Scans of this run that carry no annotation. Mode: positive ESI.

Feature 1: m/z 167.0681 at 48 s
large:
167.067
medium:
84.959, 108.042, 120.982, 143.994, 145.012, 162.007, 162.034

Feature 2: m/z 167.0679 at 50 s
large:
167.068
medium:
105.033, 109.023, 125.062, 125.984, 143.988, 151.092, 154.967, 162.006, 164.010

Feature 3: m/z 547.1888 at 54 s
large:
337.102
medium:
233.071, 338.083, 338.108, 365.122
small:
131.990, 333.059, 337.023, 339.039, 339.110

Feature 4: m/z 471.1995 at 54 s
large:
337.105, 338.111
medium:
261.111, 336.906, 338.059
small:
248.100, 251.085, 261.042, 321.080, 339.116

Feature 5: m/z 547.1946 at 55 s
large:
337.103
medium:
233.068, 337.026, 338.107
small:
157.082, 253.107, 307.155, 338.072, 339.108, 365.120

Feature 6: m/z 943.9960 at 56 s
large:
943.995
medium:
337.054, 355.050, 412.942, 466.931, 470.898, 524.786, 591.170, 677.887, 907.240

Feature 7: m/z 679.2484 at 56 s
large:
337.104, 365.135, 366.129
medium:
338.107
small:
339.111, 363.253, 364.932, 365.020, 367.124, 367.148

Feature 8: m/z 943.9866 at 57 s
large:
943.983
medium:
95.003, 157.045, 433.063, 481.021, 487.178, 677.352, 677.914, 711.537, 902.049

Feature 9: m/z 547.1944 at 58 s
large:
337.104
medium:
233.078, 338.108
small:
229.931, 297.052, 337.996, 339.108, 365.142, 416.050, 452.934

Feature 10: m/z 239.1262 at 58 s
large:
163.073, 164.079
medium:
85.104, 117.082, 123.085

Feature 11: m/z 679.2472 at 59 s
large:
337.102, 365.132
medium:
338.106, 366.137, 367.138
small:
337.029, 340.063, 365.042, 366.042, 573.191

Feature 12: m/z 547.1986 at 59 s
large:
337.104
medium:
233.071, 337.035, 338.109
small:
112.984, 133.965, 163.076, 164.077, 365.147, 545.121

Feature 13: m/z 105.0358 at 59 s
large:
105.032
medium:
105.010, 105.069, 105.225

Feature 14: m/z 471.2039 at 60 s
large:
337.106
medium:
127.032, 233.075, 256.903, 261.106, 281.138, 337.026, 338.067, 338.106, 439.072

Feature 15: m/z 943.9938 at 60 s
large:
944.002
medium:
94.993, 170.976, 783.576, 901.632
small:
285.125, 339.180, 712.906, 929.291, 942.250

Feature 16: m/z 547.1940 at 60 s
large:
337.105
medium:
233.078, 338.105
small:
211.060, 256.047, 336.977, 337.186, 338.073, 339.107, 365.118

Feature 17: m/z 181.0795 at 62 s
large:
159.970

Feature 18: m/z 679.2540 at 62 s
large:
337.107, 365.134, 366.134
medium:
337.027, 338.106
small:
213.058, 365.015, 366.052, 367.109, 636.330

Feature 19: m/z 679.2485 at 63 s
large:
337.105, 365.135
medium:
338.109, 366.137
small:
243.097, 244.113, 337.022, 339.118, 366.082, 367.137

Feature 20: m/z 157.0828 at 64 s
large:
157.083
medium:
100.050, 117.935, 139.029, 139.111

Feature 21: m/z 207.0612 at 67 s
large:
90.975, 106.032, 111.077, 113.039, 161.996, 195.111, 199.000

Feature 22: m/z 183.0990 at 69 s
large:
97.965, 109.057, 131.971, 159.961, 160.966, 164.077, 166.083, 167.074
medium:
132.940

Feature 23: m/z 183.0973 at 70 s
large:
89.943, 108.893, 137.918, 143.962, 147.111, 159.969, 177.980

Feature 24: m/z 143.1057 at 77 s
large:
107.085, 143.103
medium:
97.068, 97.104, 111.041, 115.968, 122.005, 125.044, 125.092, 126.103

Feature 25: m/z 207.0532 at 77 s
large:
105.042, 207.053
medium:
95.044, 105.030

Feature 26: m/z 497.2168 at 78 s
large:
337.103, 338.107
medium:
338.075, 365.135
small:
183.097, 251.021, 263.090, 305.034, 338.041, 381.123

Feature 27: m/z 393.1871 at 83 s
large:
233.078
medium:
107.064, 183.096, 199.056, 232.790, 234.079, 261.114, 263.032, 319.115
small:
195.119

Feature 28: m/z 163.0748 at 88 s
large:
105.035, 163.072
medium:
106.035, 109.088

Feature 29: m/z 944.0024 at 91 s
large:
943.992
medium:
164.925, 337.091, 366.084, 424.445, 461.961, 523.037, 584.921, 703.740, 904.001

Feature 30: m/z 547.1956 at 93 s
large:
337.104
medium:
233.080, 338.087, 338.114
small:
234.088, 285.075, 301.003, 337.021, 339.110, 387.175

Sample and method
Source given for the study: environmental samples
MS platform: maXis
Sample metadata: setting: temperate forest facility; treatment: cadaver decomposition; method: reverse phase C18, positive ESI, maXis II; material: soil swab near human cadaver
Data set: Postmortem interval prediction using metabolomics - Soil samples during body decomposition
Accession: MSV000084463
